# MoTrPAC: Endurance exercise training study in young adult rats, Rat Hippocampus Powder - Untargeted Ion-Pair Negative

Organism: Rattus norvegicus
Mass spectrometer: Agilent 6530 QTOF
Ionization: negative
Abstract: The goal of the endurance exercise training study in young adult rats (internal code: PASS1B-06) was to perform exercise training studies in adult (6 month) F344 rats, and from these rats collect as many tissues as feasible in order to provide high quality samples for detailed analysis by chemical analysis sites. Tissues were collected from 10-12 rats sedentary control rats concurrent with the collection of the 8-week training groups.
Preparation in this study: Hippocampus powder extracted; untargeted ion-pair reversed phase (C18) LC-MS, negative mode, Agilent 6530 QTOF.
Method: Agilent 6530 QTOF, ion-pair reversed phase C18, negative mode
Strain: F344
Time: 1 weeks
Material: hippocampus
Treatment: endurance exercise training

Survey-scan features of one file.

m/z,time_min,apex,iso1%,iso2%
1075.021,14.54,1.2e3,-,-
574.295,14.54,1.1e3,-,-
1077.016,14.54,1.1e3,-,-
1102.035,14.55,1.6e3,-,-
1144.043,14.55,1.6e3,-,-
1096.030,14.55,1.6e3,-,-
1058.028,14.55,1.6e3,-,-
988.033,14.55,1.2e3,-,-
1153.036,14.55,1.2e3,-,-
141.017,14.55,1.0e3,-,-
1101.025,14.55,9.5e2,-,-
1062.008,14.57,2.5e3,-,-
982.002,14.57,2.0e3,-,-
1164.018,14.57,1.9e3,-,-
1010.011,14.57,1.9e3,-,-
1087.026,14.57,1.5e3,-,-
498.288,14.57,1.4e3,-,-
1109.016,14.57,1.4e3,-,-
485.273,14.57,1.1e3,-,-
449.110,14.57,1.0e3,-,-
484.279,14.58,2.7e3,-,-
1160.948,14.58,2.3e3,-,-
573.375,14.58,2.3e3,-,-
1110.025,14.58,1.8e3,-,-
1146.047,14.58,1.8e3,-,-
1190.045,14.58,1.8e3,-,-
1052.032,14.58,1.6e3,-,-
1172.042,14.58,1.5e3,-,-
394.166,14.58,1.4e3,-,-
1142.040,14.58,1.4e3,-,-
874.005,14.58,1.4e3,-,-
554.007,14.58,1.1e3,-,-
1046.035,14.58,1.1e3,-,-
968.029,14.58,1.1e3,-,-
1039.027,14.58,9.8e2,-,-
482.292,14.60,2.6e3,-,-
1160.921,14.60,2.4e3,-,-
570.318,14.60,2.0e3,-,-
730.603,14.60,1.8e3,69,-
632.260,14.60,1.5e3,-,-
